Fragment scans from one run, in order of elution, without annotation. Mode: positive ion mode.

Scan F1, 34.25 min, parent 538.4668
* 131.107 -> 15
* 257.248 -> 11
* 315.288 -> 99
* 316.291 -> 21
* 373.330 -> 14
* 538.465 -> 100

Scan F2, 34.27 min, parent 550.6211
* 296.325 -> 1
* 298.348 -> 14
* 299.348 -> 2
* 550.627 -> 100

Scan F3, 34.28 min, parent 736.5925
* 95.082 -> 5
* 255.234 -> 29
* 256.234 -> 4
* 324.229 -> 5
* 621.412 -> 5
* 663.460 -> 4
* 733.541 -> 79
* 734.541 -> 100
* 736.585 -> 59

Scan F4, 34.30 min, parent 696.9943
* 117.089 -> 76
* 262.219 -> 16
* 273.199 -> 25
* 291.214 -> 62
* 309.237 -> 19
* 311.278 -> 15
* 317.207 -> 17
* 331.211 -> 53
* 349.244 -> 29
* 361.255 -> 15
* 371.247 -> 20
* 387.250 -> 21
* 389.257 -> 89
* 407.306 -> 15
* 425.291 -> 16
* 429.279 -> 22
* 430.284 -> 22
* 442.321 -> 17
* 443.349 -> 19
* 445.260 -> 38
* 447.289 -> 100
* 448.304 -> 14
* 465.341 -> 18
* 503.319 -> 34
* 505.335 -> 40
* 506.338 -> 18
* 563.380 -> 67
* 564.380 -> 19
* 603.392 -> 22
* 619.396 -> 17
* 621.402 -> 40
* 622.448 -> 23
* 663.466 -> 15
* 672.509 -> 15
* 679.452 -> 22

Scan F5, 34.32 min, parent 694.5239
* 115.070 -> 30
* 117.092 -> 88
* 262.210 -> 23
* 271.218 -> 25
* 273.185 -> 96
* 291.216 -> 56
* 300.226 -> 17
* 302.210 -> 38
* 309.230 -> 34
* 311.293 -> 19
* 313.200 -> 28
* 330.716 -> 20
* 331.208 -> 22
* 349.273 -> 24
* 367.267 -> 31
* 374.241 -> 25
* 389.250 -> 81
* 407.298 -> 33
* 425.325 -> 19
* 445.284 -> 37
* 447.292 -> 100
* 463.319 -> 19
* 465.325 -> 20
* 483.344 -> 18
* 503.318 -> 25
* 504.370 -> 19
* 505.336 -> 80
* 561.355 -> 19
* 563.380 -> 39
* 598.442 -> 19
* 599.447 -> 17
* 616.464 -> 20
* 621.413 -> 52
* 677.435 -> 24
* 679.467 -> 35
* 680.462 -> 23

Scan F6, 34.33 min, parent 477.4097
* 62.090 -> 31
* 66.882 -> 9
* 91.062 -> 55
* 97.059 -> 93
* 102.120 -> 41
* 105.067 -> 46
* 115.068 -> 53
* 129.075 -> 15
* 286.199 -> 30
* 294.971 -> 18
* 297.240 -> 39
* 308.098 -> 29
* 315.273 -> 41
* 347.101 -> 26
* 348.307 -> 32
* 393.199 -> 41
* 414.118 -> 36
* 415.280 -> 16
* 419.223 -> 28
* 421.773 -> 11
* 426.095 -> 39
* 428.360 -> 48
* 431.481 -> 38
* 433.137 -> 57
* 435.100 -> 7
* 437.285 -> 45
* 456.015 -> 36
* 459.296 -> 33
* 463.314 -> 28
* 463.731 -> 37
* 474.141 -> 11
* 474.332 -> 31
* 475.093 -> 100
* 475.389 -> 62
* 475.871 -> 13

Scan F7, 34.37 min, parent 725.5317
* 91.048 -> 12
* 117.088 -> 14
* 252.151 -> 11
* 262.207 -> 16
* 267.200 -> 13
* 284.256 -> 37
* 301.269 -> 41
* 307.276 -> 12
* 308.233 -> 13
* 323.221 -> 13
* 361.785 -> 11
* 364.326 -> 15
* 385.449 -> 11
* 390.277 -> 11
* 392.919 -> 12
* 393.203 -> 13
* 393.329 -> 11
* 403.231 -> 20
* 407.341 -> 19
* 447.360 -> 28
* 465.390 -> 15
* 478.354 -> 15
* 496.268 -> 16
* 523.415 -> 19
* 563.379 -> 14
* 664.450 -> 20
* 678.593 -> 14
* 685.432 -> 100
* 686.449 -> 38
* 687.430 -> 11
* 711.556 -> 22
* 712.578 -> 19
* 717.504 -> 12
* 722.472 -> 15
* 723.488 -> 21
* 723.628 -> 27

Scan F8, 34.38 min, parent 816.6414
* 96.036 -> 15
* 111.125 -> 14
* 290.726 -> 29
* 292.234 -> 21
* 299.066 -> 14
* 301.267 -> 24
* 335.735 -> 21
* 379.799 -> 22
* 389.205 -> 14
* 397.353 -> 19
* 400.086 -> 20
* 427.862 -> 20
* 442.368 -> 20
* 465.255 -> 26
* 467.289 -> 22
* 485.845 -> 12
* 486.383 -> 13
* 501.386 -> 11
* 525.285 -> 19
* 563.236 -> 9
* 570.497 -> 12
* 585.414 -> 13
* 589.650 -> 14
* 652.471 -> 14
* 656.784 -> 9
* 676.245 -> 11
* 695.893 -> 24
* 705.463 -> 18
* 722.467 -> 9
* 733.597 -> 13
* 737.145 -> 11
* 766.584 -> 13
* 790.581 -> 8
* 800.595 -> 9
* 801.938 -> 14
* 816.647 -> 100

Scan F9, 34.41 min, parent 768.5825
* 102.130 -> 16
* 103.131 -> 8
* 109.101 -> 5
* 271.146 -> 4
* 274.165 -> 5
* 281.097 -> 4
* 291.205 -> 9
* 297.172 -> 5
* 326.320 -> 5
* 334.404 -> 5
* 345.204 -> 6
* 347.203 -> 7
* 357.982 -> 4
* 359.266 -> 5
* 413.299 -> 4
* 415.333 -> 5
* 427.335 -> 4
* 456.787 -> 5
* 467.202 -> 4
* 482.365 -> 4
* 518.444 -> 4
* 523.386 -> 4
* 549.465 -> 4
* 580.355 -> 4
* 585.298 -> 4
* 586.414 -> 5
* 598.327 -> 5
* 607.468 -> 5
* 622.452 -> 4
* 694.553 -> 4
* 731.537 -> 5
* 752.556 -> 5
* 765.640 -> 7
* 766.464 -> 8
* 766.625 -> 4
* 768.576 -> 100

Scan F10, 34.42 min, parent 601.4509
* 102.122 -> 44
* 120.081 -> 75
* 133.086 -> 30
* 291.209 -> 40
* 297.238 -> 30
* 349.237 -> 26
* 356.202 -> 32
* 357.293 -> 39
* 371.234 -> 80
* 415.248 -> 79
* 429.280 -> 32
* 447.247 -> 24
* 448.349 -> 31
* 469.299 -> 24
* 488.327 -> 29
* 489.875 -> 30
* 493.295 -> 30
* 494.261 -> 30
* 505.324 -> 27
* 514.329 -> 28
* 551.445 -> 30
* 558.322 -> 24
* 567.520 -> 29
* 583.452 -> 28
* 584.443 -> 25
* 587.443 -> 30
* 589.365 -> 24
* 599.482 -> 100

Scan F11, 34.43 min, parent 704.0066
* 111.039 -> 19
* 128.080 -> 33
* 130.036 -> 47
* 159.135 -> 18
* 266.165 -> 22
* 295.696 -> 34
* 301.217 -> 19
* 310.302 -> 18
* 317.697 -> 19
* 327.072 -> 29
* 341.338 -> 33
* 344.237 -> 19
* 356.073 -> 21
* 358.780 -> 20
* 377.895 -> 21
* 380.775 -> 20
* 391.221 -> 23
* 397.242 -> 18
* 403.354 -> 26
* 411.293 -> 30
* 424.316 -> 21
* 439.210 -> 77
* 440.206 -> 20
* 445.294 -> 20
* 446.301 -> 21
* 484.259 -> 18
* 503.307 -> 18
* 569.342 -> 25
* 598.680 -> 21
* 607.387 -> 54
* 622.483 -> 22
* 663.451 -> 100
* 663.649 -> 36
* 664.452 -> 46
* 687.562 -> 30
* 701.493 -> 60

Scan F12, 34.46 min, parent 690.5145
* 102.127 -> 2
* 117.099 -> 2
* 164.145 -> 1
* 266.179 -> 2
* 268.171 -> 2
* 272.699 -> 1
* 273.184 -> 2
* 279.161 -> 2
* 283.173 -> 2
* 292.714 -> 2
* 293.213 -> 3
* 294.192 -> 1
* 295.695 -> 4
* 311.230 -> 1
* 324.219 -> 2
* 324.722 -> 2
* 328.858 -> 1
* 361.234 -> 2
* 367.268 -> 2
* 448.291 -> 1
* 483.337 -> 2
* 503.279 -> 2
* 504.306 -> 2
* 558.419 -> 1
* 649.431 -> 1
* 687.541 -> 2
* 688.627 -> 3
* 688.959 -> 2
* 690.519 -> 100

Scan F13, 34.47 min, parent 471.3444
* 111.083 -> 4
* 116.048 -> 5
* 137.040 -> 2
* 172.115 -> 1
* 264.178 -> 2
* 280.030 -> 4
* 301.261 -> 4
* 319.163 -> 1
* 322.303 -> 3
* 333.923 -> 2
* 352.367 -> 1
* 353.353 -> 2
* 387.165 -> 1
* 397.142 -> 1
* 431.183 -> 2
* 431.373 -> 2
* 441.130 -> 2
* 453.361 -> 2
* 454.428 -> 2
* 466.190 -> 3
* 468.550 -> 2
* 468.690 -> 1
* 468.842 -> 2
* 468.950 -> 1
* 469.142 -> 2
* 469.375 -> 9
* 471.344 -> 100

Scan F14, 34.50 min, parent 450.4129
* 113.127 -> 5
* 115.076 -> 4
* 117.097 -> 24
* 141.156 -> 5
* 251.170 -> 4
* 299.295 -> 100
* 300.318 -> 17
* 357.331 -> 14
* 432.354 -> 4
* 433.387 -> 72
* 434.392 -> 14

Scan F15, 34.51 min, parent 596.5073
* 97.058 -> 26
* 117.093 -> 23
* 271.263 -> 57
* 273.183 -> 19
* 309.227 -> 24
* 313.303 -> 18
* 315.285 -> 33
* 317.117 -> 21
* 329.310 -> 73
* 330.323 -> 21
* 331.315 -> 23
* 347.311 -> 30
* 361.288 -> 21
* 375.190 -> 19
* 377.266 -> 19
* 385.373 -> 33
* 387.348 -> 33
* 387.449 -> 23
* 389.287 -> 19
* 401.494 -> 18
* 408.303 -> 19
* 415.277 -> 20
* 435.349 -> 23
* 450.199 -> 17
* 463.260 -> 28
* 472.083 -> 20
* 490.957 -> 20
* 491.272 -> 18
* 495.371 -> 19
* 524.475 -> 20
* 543.374 -> 18
* 579.482 -> 72
* 580.473 -> 100
* 581.477 -> 18
* 593.393 -> 19
* 594.403 -> 24

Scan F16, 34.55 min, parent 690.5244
* 102.128 -> 6
* 255.232 -> 6
* 258.179 -> 1
* 273.194 -> 2
* 291.207 -> 2
* 295.202 -> 2
* 309.206 -> 1
* 341.332 -> 2
* 349.269 -> 1
* 389.232 -> 1
* 465.350 -> 1
* 621.420 -> 2
* 685.961 -> 1
* 687.465 -> 1
* 688.523 -> 2
* 688.912 -> 1
* 690.518 -> 100

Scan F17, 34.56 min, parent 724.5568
* 95.083 -> 4
* 108.074 -> 3
* 109.097 -> 3
* 125.095 -> 4
* 133.083 -> 3
* 227.201 -> 5
* 269.061 -> 3
* 275.072 -> 4
* 283.169 -> 3
* 291.226 -> 5
* 301.269 -> 6
* 327.185 -> 3
* 371.271 -> 4
* 372.283 -> 4
* 375.246 -> 5
* 377.293 -> 3
* 395.340 -> 3
* 399.187 -> 4
* 411.361 -> 3
* 419.225 -> 4
* 425.269 -> 3
* 438.748 -> 3
* 477.388 -> 3
* 487.875 -> 3
* 492.813 -> 3
* 501.399 -> 3
* 514.522 -> 3
* 561.370 -> 3
* 563.350 -> 3
* 590.857 -> 3
* 594.794 -> 3
* 685.431 -> 14
* 710.581 -> 3
* 721.492 -> 5
* 722.492 -> 10
* 724.559 -> 100

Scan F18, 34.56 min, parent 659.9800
* 133.101 -> 30
* 255.140 -> 42
* 276.240 -> 30
* 276.770 -> 46
* 283.176 -> 46
* 296.214 -> 34
* 310.229 -> 31
* 317.704 -> 33
* 329.271 -> 34
* 333.175 -> 56
* 341.340 -> 36
* 342.345 -> 66
* 356.802 -> 40
* 358.761 -> 39
* 365.936 -> 30
* 383.142 -> 44
* 389.147 -> 32
* 397.236 -> 43
* 413.272 -> 32
* 447.304 -> 33
* 448.273 -> 30
* 457.314 -> 39
* 459.268 -> 100
* 473.406 -> 41
* 487.384 -> 38
* 518.295 -> 32
* 524.246 -> 34
* 528.302 -> 34
* 535.451 -> 35
* 601.459 -> 32
* 621.396 -> 53
* 643.150 -> 30
* 653.953 -> 52
* 656.491 -> 32
* 657.319 -> 33
* 657.476 -> 75

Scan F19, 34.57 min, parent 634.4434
* 101.081 -> 5
* 130.156 -> 100
* 131.162 -> 5
* 254.125 -> 6
* 276.216 -> 6
* 299.286 -> 4
* 301.214 -> 4
* 307.130 -> 4
* 313.194 -> 7
* 318.245 -> 5
* 323.091 -> 5
* 334.734 -> 5
* 339.245 -> 6
* 341.312 -> 4
* 352.288 -> 5
* 362.182 -> 8
* 363.188 -> 6
* 376.241 -> 7
* 381.372 -> 5
* 387.132 -> 5
* 389.306 -> 6
* 427.299 -> 6
* 444.370 -> 5
* 474.294 -> 5
* 483.344 -> 4
* 494.816 -> 4
* 508.483 -> 4
* 514.723 -> 4
* 545.263 -> 5
* 587.448 -> 11
* 588.463 -> 5
* 592.306 -> 5
* 619.400 -> 5
* 631.448 -> 9
* 632.441 -> 12
* 632.730 -> 5

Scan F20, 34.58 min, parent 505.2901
* 108.037 -> 7
* 116.973 -> 9
* 118.995 -> 7
* 130.169 -> 7
* 132.964 -> 11
* 149.032 -> 6
* 241.243 -> 4
* 274.115 -> 5
* 281.051 -> 13
* 284.267 -> 5
* 288.953 -> 5
* 289.282 -> 5
* 337.143 -> 8
* 393.163 -> 100
* 394.166 -> 9
* 401.439 -> 6
* 424.162 -> 5
* 437.151 -> 16
* 442.151 -> 19
* 443.267 -> 4
* 445.288 -> 5
* 449.224 -> 44
* 449.418 -> 4
* 450.225 -> 14
* 450.975 -> 4
* 455.182 -> 4
* 460.164 -> 92
* 461.256 -> 5
* 461.980 -> 4
* 462.155 -> 24
* 462.378 -> 6
* 470.206 -> 5
* 502.399 -> 6
* 503.392 -> 8

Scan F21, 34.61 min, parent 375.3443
* 99.109 -> 100
* 110.061 -> 50
* 193.802 -> 21
* 264.138 -> 44
* 265.147 -> 35
* 273.118 -> 30
* 277.325 -> 35
* 281.286 -> 5
* 297.236 -> 66
* 303.242 -> 35
* 333.162 -> 47
* 345.185 -> 45
* 356.255 -> 33
* 358.109 -> 28
* 373.242 -> 50
* 373.406 -> 16

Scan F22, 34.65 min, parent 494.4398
* 97.098 -> 7
* 111.117 -> 15
* 117.093 -> 5
* 125.130 -> 7
* 285.278 -> 24
* 286.278 -> 8
* 329.304 -> 100
* 330.307 -> 15
* 347.313 -> 5
* 387.348 -> 20
* 388.352 -> 7
* 494.435 -> 43

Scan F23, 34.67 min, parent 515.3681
* 456.314 -> 1
* 513.417 -> 18
* 515.369 -> 100

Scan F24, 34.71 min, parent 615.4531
* 135.093 -> 8
* 139.153 -> 8
* 215.152 -> 10
* 228.165 -> 10
* 257.186 -> 8
* 273.161 -> 9
* 283.152 -> 8
* 283.262 -> 15
* 287.141 -> 15
* 291.192 -> 7
* 294.203 -> 9
* 309.018 -> 8
* 327.265 -> 7
* 331.226 -> 7
* 336.246 -> 8
* 341.336 -> 11
* 353.222 -> 13
* 358.782 -> 7
* 385.387 -> 10
* 390.279 -> 9
* 392.770 -> 8
* 415.250 -> 14
* 421.234 -> 11
* 465.279 -> 7
* 472.286 -> 9
* 517.345 -> 8
* 557.441 -> 9
* 559.964 -> 8
* 570.537 -> 7
* 593.357 -> 7
* 595.461 -> 10
* 606.353 -> 7
* 612.495 -> 9
* 613.392 -> 24
* 615.445 -> 100

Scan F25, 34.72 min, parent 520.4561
* 102.122 -> 15
* 103.073 -> 36
* 119.060 -> 21
* 130.161 -> 12
* 177.094 -> 16
* 261.084 -> 17
* 268.329 -> 15
* 270.065 -> 55
* 271.089 -> 21
* 277.176 -> 19
* 282.075 -> 20
* 288.085 -> 68
* 288.194 -> 20
* 299.297 -> 12
* 300.302 -> 12
* 329.303 -> 18
* 330.125 -> 44
* 331.189 -> 15
* 342.073 -> 14
* 344.069 -> 17
* 347.302 -> 16
* 349.386 -> 16
* 374.130 -> 19
* 404.125 -> 13
* 404.234 -> 12
* 415.092 -> 11
* 419.374 -> 100
* 420.393 -> 14
* 434.233 -> 19
* 458.134 -> 12
* 472.156 -> 11
* 486.381 -> 11
* 504.492 -> 15
* 516.333 -> 14
* 517.378 -> 19
* 518.370 -> 69

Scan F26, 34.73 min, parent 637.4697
* 97.098 -> 9
* 107.081 -> 7
* 111.110 -> 4
* 131.101 -> 5
* 254.135 -> 8
* 276.151 -> 5
* 287.125 -> 5
* 295.217 -> 5
* 299.243 -> 5
* 301.274 -> 100
* 302.276 -> 8
* 305.281 -> 6
* 319.279 -> 18
* 320.297 -> 6
* 327.192 -> 7
* 347.188 -> 4
* 359.198 -> 5
* 359.314 -> 16
* 377.320 -> 12
* 378.214 -> 4
* 398.227 -> 5
* 411.355 -> 5
* 413.380 -> 4
* 417.339 -> 14
* 427.317 -> 5
* 449.475 -> 7
* 526.321 -> 5
* 535.467 -> 5
* 584.427 -> 4
* 623.515 -> 9
* 634.490 -> 5
* 634.637 -> 4
* 635.393 -> 9
* 635.514 -> 6
* 635.674 -> 5
* 637.468 -> 12

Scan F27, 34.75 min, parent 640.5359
* 117.086 -> 1
* 301.272 -> 31
* 302.272 -> 9
* 319.284 -> 2
* 359.315 -> 6
* 360.315 -> 2
* 417.349 -> 3
* 435.353 -> 2
* 623.504 -> 2
* 638.584 -> 1
* 640.534 -> 100

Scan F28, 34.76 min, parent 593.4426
* 111.121 -> 73
* 117.095 -> 84
* 127.171 -> 43
* 141.076 -> 38
* 265.162 -> 64
* 269.276 -> 62
* 283.271 -> 40
* 308.181 -> 38
* 310.184 -> 34
* 314.179 -> 41
* 325.295 -> 38
* 327.223 -> 56
* 341.346 -> 71
* 350.266 -> 37
* 353.071 -> 45
* 353.183 -> 36
* 355.343 -> 44
* 377.208 -> 82
* 382.232 -> 45
* 385.358 -> 94
* 418.251 -> 38
* 421.230 -> 43
* 442.405 -> 38
* 455.332 -> 35
* 463.246 -> 50
* 490.247 -> 35
* 530.338 -> 38
* 535.312 -> 37
* 556.619 -> 73
* 567.295 -> 34
* 590.416 -> 50
* 591.392 -> 100

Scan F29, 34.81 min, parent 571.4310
* 96.042 -> 26
* 107.083 -> 28
* 123.080 -> 26
* 130.174 -> 29
* 133.084 -> 53
* 201.103 -> 27
* 261.140 -> 24
* 277.145 -> 26
* 279.181 -> 23
* 289.139 -> 46
* 292.251 -> 26
* 294.197 -> 31
* 298.673 -> 24
* 308.300 -> 27
* 314.246 -> 35
* 315.183 -> 24
* 333.184 -> 100
* 341.398 -> 30
* 361.216 -> 27
* 371.225 -> 68
* 373.228 -> 24
* 389.191 -> 23
* 400.127 -> 26
* 413.306 -> 25
* 442.328 -> 26
* 443.269 -> 41
* 444.369 -> 29
* 447.243 -> 29
* 514.372 -> 30
* 525.269 -> 34
* 535.399 -> 32
* 551.672 -> 27
* 552.435 -> 24
* 554.450 -> 27
* 569.336 -> 24
* 569.480 -> 33

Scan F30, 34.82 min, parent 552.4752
* 285.279 -> 11
* 298.347 -> 13
* 343.331 -> 4
* 535.451 -> 6
* 550.627 -> 100

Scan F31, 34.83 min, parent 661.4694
* 105.074 -> 3
* 115.072 -> 3
* 130.042 -> 3
* 283.266 -> 2
* 298.352 -> 3
* 301.211 -> 2
* 318.121 -> 2
* 321.980 -> 2
* 328.744 -> 3
* 345.233 -> 2
* 347.271 -> 3
* 348.206 -> 2
* 375.231 -> 4
* 379.218 -> 3
* 383.138 -> 4
* 383.367 -> 3
* 388.391 -> 2
* 400.267 -> 3
* 405.359 -> 3
* 415.209 -> 2
* 417.188 -> 2
* 439.201 -> 8
* 445.376 -> 3
* 457.347 -> 2
* 506.335 -> 2
* 515.251 -> 3
* 518.307 -> 3
* 546.748 -> 3
* 582.279 -> 2
* 599.420 -> 3
* 607.398 -> 4
* 621.425 -> 3
* 627.485 -> 2
* 644.470 -> 4
* 659.478 -> 8
* 661.467 -> 100

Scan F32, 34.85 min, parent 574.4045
* 97.018 -> 49
* 97.115 -> 43
* 113.088 -> 43
* 133.086 -> 46
* 254.133 -> 57
* 280.196 -> 45
* 281.180 -> 56
* 309.190 -> 38
* 311.184 -> 37
* 333.186 -> 53
* 341.326 -> 40
* 359.194 -> 50
* 377.212 -> 56
* 380.778 -> 41
* 405.240 -> 47
* 420.276 -> 42
* 421.242 -> 75
* 429.438 -> 39
* 439.763 -> 50
* 469.415 -> 39
* 501.330 -> 49
* 507.335 -> 45
* 525.266 -> 67
* 529.376 -> 83
* 531.963 -> 40
* 532.372 -> 47
* 569.289 -> 87
* 570.333 -> 43
* 572.458 -> 100
* 574.402 -> 71

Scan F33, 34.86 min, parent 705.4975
* 97.099 -> 2
* 115.075 -> 3
* 270.030 -> 2
* 277.724 -> 3
* 284.720 -> 2
* 286.251 -> 3
* 319.769 -> 2
* 320.068 -> 2
* 328.741 -> 6
* 331.276 -> 3
* 334.242 -> 3
* 348.197 -> 2
* 378.022 -> 2
* 439.226 -> 6
* 440.198 -> 3
* 459.179 -> 2
* 460.265 -> 2
* 461.272 -> 2
* 483.518 -> 2
* 490.238 -> 2
* 495.222 -> 3
* 496.294 -> 4
* 504.302 -> 3
* 505.332 -> 3
* 522.399 -> 2
* 561.312 -> 3
* 577.399 -> 2
* 594.394 -> 2
* 615.416 -> 3
* 663.455 -> 9
* 678.412 -> 2
* 701.019 -> 2
* 702.573 -> 4
* 703.529 -> 23
* 703.771 -> 2
* 705.490 -> 100

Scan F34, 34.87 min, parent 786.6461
* 109.099 -> 67
* 117.087 -> 86
* 121.075 -> 49
* 266.178 -> 52
* 271.188 -> 52
* 275.166 -> 48
* 277.223 -> 48
* 282.205 -> 63
* 287.246 -> 51
* 291.214 -> 44
* 303.165 -> 61
* 306.742 -> 71
* 307.203 -> 61
* 309.233 -> 49
* 312.199 -> 67
* 313.247 -> 42
* 314.308 -> 42
* 334.707 -> 69
* 347.211 -> 43
* 363.318 -> 44
* 368.248 -> 44
* 376.238 -> 55
* 395.439 -> 51
* 395.846 -> 69
* 479.320 -> 65
* 482.333 -> 50
* 503.402 -> 40
* 513.467 -> 49
* 623.448 -> 61
* 625.098 -> 57
* 663.483 -> 44
* 679.466 -> 55
* 684.401 -> 58
* 691.590 -> 57
* 769.613 -> 100
* 771.566 -> 63

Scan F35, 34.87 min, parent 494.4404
* 97.096 -> 9
* 103.074 -> 18
* 111.121 -> 6
* 127.148 -> 5
* 130.038 -> 18
* 131.103 -> 4
* 169.197 -> 4
* 271.263 -> 100
* 272.265 -> 24
* 329.303 -> 98
* 330.304 -> 22
* 477.408 -> 4
* 494.436 -> 36

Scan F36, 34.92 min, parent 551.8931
* 97.098 -> 34
* 110.061 -> 15
* 117.091 -> 22
* 131.106 -> 17
* 133.082 -> 29
* 254.145 -> 13
* 283.177 -> 29
* 285.282 -> 43
* 298.344 -> 100
* 299.335 -> 22
* 300.290 -> 13
* 313.176 -> 25
* 314.235 -> 14
* 343.328 -> 53
* 344.323 -> 26
* 347.089 -> 13
* 385.374 -> 14
* 465.302 -> 13
* 481.268 -> 14
* 501.509 -> 13
* 513.374 -> 13
* 529.082 -> 13
* 535.458 -> 50
* 547.363 -> 21
* 549.400 -> 15
* 550.370 -> 24

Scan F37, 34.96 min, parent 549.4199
* 105.063 -> 14
* 113.057 -> 15
* 125.119 -> 10
* 130.044 -> 10
* 133.082 -> 17
* 272.280 -> 12
* 273.158 -> 10
* 281.270 -> 13
* 284.314 -> 11
* 285.284 -> 29
* 291.248 -> 11
* 296.324 -> 26
* 297.324 -> 13
* 298.346 -> 100
* 299.353 -> 44
* 300.354 -> 12
* 310.206 -> 11
* 312.198 -> 16
* 327.201 -> 12
* 341.288 -> 11
* 343.315 -> 23
* 348.283 -> 12
* 354.201 -> 12
* 358.830 -> 11
* 377.207 -> 17
* 385.367 -> 15
* 406.290 -> 10
* 435.397 -> 12
* 469.502 -> 10
* 480.424 -> 12
* 503.293 -> 12
* 535.452 -> 16
* 547.335 -> 19

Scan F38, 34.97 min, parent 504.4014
* 102.122 -> 5
* 116.973 -> 16
* 120.080 -> 77
* 121.080 -> 5
* 125.136 -> 5
* 146.061 -> 6
* 149.054 -> 7
* 287.154 -> 5
* 355.109 -> 5
* 377.179 -> 7
* 380.078 -> 7
* 381.114 -> 5
* 383.116 -> 8
* 402.332 -> 6
* 424.155 -> 10
* 437.134 -> 4
* 442.160 -> 25
* 443.152 -> 7
* 445.110 -> 5
* 458.383 -> 4
* 459.298 -> 9
* 460.167 -> 100
* 461.161 -> 10
* 462.145 -> 10
* 465.171 -> 12
* 481.801 -> 5
* 483.184 -> 14
* 486.380 -> 11
* 487.392 -> 4
* 500.548 -> 5
* 501.396 -> 53
* 502.402 -> 21

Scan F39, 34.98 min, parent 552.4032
* 285.282 -> 7
* 298.339 -> 18
* 550.627 -> 100

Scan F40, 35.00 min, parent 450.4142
* 111.132 -> 7
* 131.105 -> 13
* 285.278 -> 100
* 286.277 -> 12
* 343.323 -> 53
* 344.324 -> 7
* 412.375 -> 5
* 433.391 -> 14
* 450.419 -> 10

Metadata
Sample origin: Bacteria (unidentified marine isolate)
Acquired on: micrOTOF-Q II
Sample: insecticidal activity class: C; method: C18 reverse phase, ESI positive, micrOTOF-Q II; medium: A1 liquid medium; material: bacterial culture extract; extract: ethyl acetate
Data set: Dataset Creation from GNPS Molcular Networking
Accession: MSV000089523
